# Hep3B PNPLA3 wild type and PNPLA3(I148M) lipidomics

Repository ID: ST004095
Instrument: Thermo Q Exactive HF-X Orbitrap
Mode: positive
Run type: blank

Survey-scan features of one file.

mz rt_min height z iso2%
681.650 6.56 1.0e7 1 12
614.484 6.56 2.5e6 - -
759.672 6.56 5.3e5 - -
663.640 6.56 4.4e5 1 -
667.605 6.56 2.9e5 - -
687.659 6.56 2.5e5 1 -
725.687 6.58 1.6e6 1 12
746.562 6.58 1.1e6 - -
673.529 6.58 4.8e5 - -
717.555 6.58 3.5e5 - -
719.607 6.58 2.4e5 - -
703.628 6.59 4.8e6 1 -
679.635 6.59 4.4e5 1 -
572.463 6.63 2.2e5 - -
453.398 6.64 2.4e5 - -
730.653 7.15 4.3e5 - -
441.297 7.31 4.7e5 - -
773.688 7.32 2.2e5 - -
751.632 7.38 2.4e5 - -
729.650 7.43 8.3e5 - -
776.232 7.47 1.1e6 1 55
803.243 7.47 4.4e5 1 72
709.681 7.49 2.4e5 - -
877.262 8.58 3.3e5 1 76
850.251 8.59 7.6e5 1 72
640.585 8.79 4.4e5 - -
261.066 8.88 2.0e5 - -
675.622 8.95 2.7e5 - -
695.548 8.99 2.2e5 - -
674.619 9.05 5.8e5 - -
657.593 9.08 3.7e6 1 16
639.582 9.08 9.1e5 - -
679.575 9.11 1.2e6 1 16
637.624 9.11 9.2e5 - -
638.627 9.16 4.5e5 1 -
747.676 9.31 2.9e5 - -
705.590 9.36 2.7e5 - -
747.676 9.42 2.5e5 - -
727.646 9.46 3.7e5 1 -
747.676 9.60 2.7e5 - -
747.667 9.72 2.9e5 - -
493.473 9.72 2.4e5 - -
924.270 9.74 5.7e5 1 72
747.676 10.00 3.3e5 - -
201.110 10.13 2.8e5 - -
759.717 10.47 4.7e5 - -
729.661 10.49 1.5e7 - -
707.606 10.49 1.3e7 - -
709.612 10.49 1.6e6 - -
758.676 10.49 1.0e6 - -
745.699 10.49 8.1e5 - -
691.632 10.49 7.4e5 1 -
716.666 10.49 5.5e5 1 -
815.779 10.49 3.0e5 1 -
785.732 10.49 2.9e5 - -
690.901 10.49 2.2e5 - -
702.651 10.52 6.6e6 - -
723.577 10.53 1.4e6 1 23
744.698 10.53 1.2e6 - -
685.624 10.55 4.5e7 1 -
667.613 10.55 9.7e6 1 12
708.609 10.55 6.1e6 - -
730.666 10.55 6.0e6 - -
731.683 10.55 1.8e6 - -
688.637 10.55 1.6e6 - -
743.677 10.55 1.2e6 - -
758.713 10.55 8.8e5 - -
647.644 10.55 7.9e5 1 -
384.326 10.55 7.0e5 1 -
386.341 10.55 6.5e5 1 -
784.728 10.55 4.7e5 - -
700.635 10.55 3.5e5 - -
727.672 10.56 1.1e6 1 -
710.692 10.56 6.8e5 - -
744.669 10.56 3.4e5 - -
668.666 10.56 2.2e5 - -
759.677 10.58 6.1e5 - -
710.616 10.59 3.3e5 - -
705.590 10.59 2.7e5 - -
680.406 10.59 2.4e5 - -
687.632 10.61 6.7e6 - -
685.554 10.61 3.3e5 1 -
689.642 10.61 3.0e5 - -
703.654 10.63 3.2e6 1 6
814.776 10.63 4.8e5 - -
214.295 10.63 2.7e5 - -
685.679 10.63 2.4e5 - -
667.660 10.64 1.2e6 - -
732.688 10.64 5.9e5 - -
800.724 10.64 2.4e5 - -
665.655 10.70 1.1e7 1 -
709.692 10.70 1.5e6 - -
671.664 10.70 2.9e5 - -
607.391 10.76 3.3e5 - -
611.185 10.84 2.1e5 - -
999.869 10.86 2.2e5 1 42
998.288 10.87 4.9e5 1 100
610.184 10.95 4.1e5 - -
747.675 11.09 3.1e5 - -
667.448 11.41 2.2e5 - -
707.491 11.43 1.0e7 - -
737.509 11.43 1.3e6 - -
737.546 11.43 5.6e5 - -
687.442 11.43 4.2e5 - -
710.520 11.43 3.9e5 - -
666.463 11.43 3.7e5 - -
763.561 11.43 3.1e5 1 -
726.462 11.44 1.4e6 - -
699.639 11.44 3.8e5 - -
1343.930 11.44 3.0e5 1 -
793.608 11.46 3.3e5 - -
682.487 11.49 9.3e5 - -
694.496 11.49 4.2e5 1 -
680.480 11.50 7.7e6 - -
725.517 11.50 5.4e5 - -
738.513 11.52 3.8e5 1 -
727.465 11.55 7.6e5 1 -
1370.947 11.55 2.2e5 - -
663.453 11.56 1.6e7 1 12
723.509 11.56 3.7e6 1 -
685.435 11.56 3.5e6 1 -
708.495 11.56 3.5e6 - -
722.530 11.56 1.2e6 - -
681.483 11.58 3.5e6 - -
736.506 11.58 2.7e6 - -
701.409 11.58 1.2e6 1 -
792.604 11.58 6.7e5 - -
607.391 11.58 6.3e5 1 -
762.557 11.58 5.2e5 - -
759.522 11.58 2.4e5 - -
736.543 11.59 1.1e6 - -
721.507 11.59 6.0e5 - -
1342.926 11.59 3.1e5 - -
709.514 11.61 1.5e6 - -
729.519 11.61 2.2e5 - -
522.597 11.64 4.0e5 1 -
747.666 11.64 3.3e5 - -
521.505 11.65 2.7e5 - -
999.870 11.67 2.1e5 1 -
300.202 11.75 2.8e5 - -
1072.307 11.96 4.3e5 1 109
620.582 11.96 2.1e5 1 -
708.509 12.09 3.4e5 - -
684.203 12.12 1.6e6 1 50
730.679 12.23 8.9e5 - -
713.655 12.24 3.3e6 1 14
695.645 12.24 5.9e5 1 22
735.637 12.26 1.0e6 1 -
758.706 12.26 4.3e5 1 -
747.675 12.28 3.8e5 1 -
757.693 12.29 1.2e6 - -
981.859 12.31 2.3e5 - -
693.687 12.34 7.8e5 1 15
982.863 12.37 2.1e5 - -
532.439 12.68 3.4e5 1 -
537.395 12.70 7.4e5 1 -
731.667 12.79 2.4e5 - -
747.668 12.82 3.9e5 - -
559.517 12.85 3.3e6 1 7
582.594 12.85 2.4e5 - -
537.535 12.86 7.0e6 1 8
581.573 12.86 8.7e5 1 -
708.511 12.88 3.2e5 - -
543.543 12.88 2.2e5 - -
575.491 12.89 3.3e5 - -
747.677 12.89 2.9e5 - -
214.322 12.94 4.0e5 - -
1042.945 12.95 1.9e6 1 30
1014.916 12.95 5.7e5 1 28
1113.026 12.95 5.6e5 1 35
992.957 12.95 3.3e5 1 -
983.875 12.97 9.0e7 1 27
1027.912 12.97 1.5e7 1 -
1000.901 12.97 7.5e6 1 25
965.863 12.97 9.1e5 1 25
1056.969 12.97 6.1e5 1 38
214.326 12.97 3.5e5 - -
1082.980 12.97 3.3e5 1 -
975.907 12.97 2.2e5 - -
1005.856 12.98 1.9e7 1 26
1021.830 12.98 2.9e6 1 40
1041.928 12.98 1.1e6 - -
989.882 12.98 8.4e5 1 -
1146.327 12.98 5.5e5 1 101
730.681 12.98 4.7e5 - -
974.917 12.98 2.9e5 - -
245.964 12.98 2.4e5 - -
981.859 13.00 1.6e6 1 -
998.886 13.00 8.0e5 1 -
1003.842 13.00 5.6e5 1 -
963.906 13.03 1.6e7 1 24
1007.943 13.03 2.1e6 1 28
1025.897 13.03 4.3e5 1 -
969.914 13.03 3.2e5 1 -
1022.967 13.03 2.8e5 - -
792.182 13.04 7.2e5 1 89
535.502 13.04 2.1e5 - -
961.890 13.06 4.9e5 1 -
703.655 13.06 3.4e5 - -
256.175 13.06 2.4e5 - -
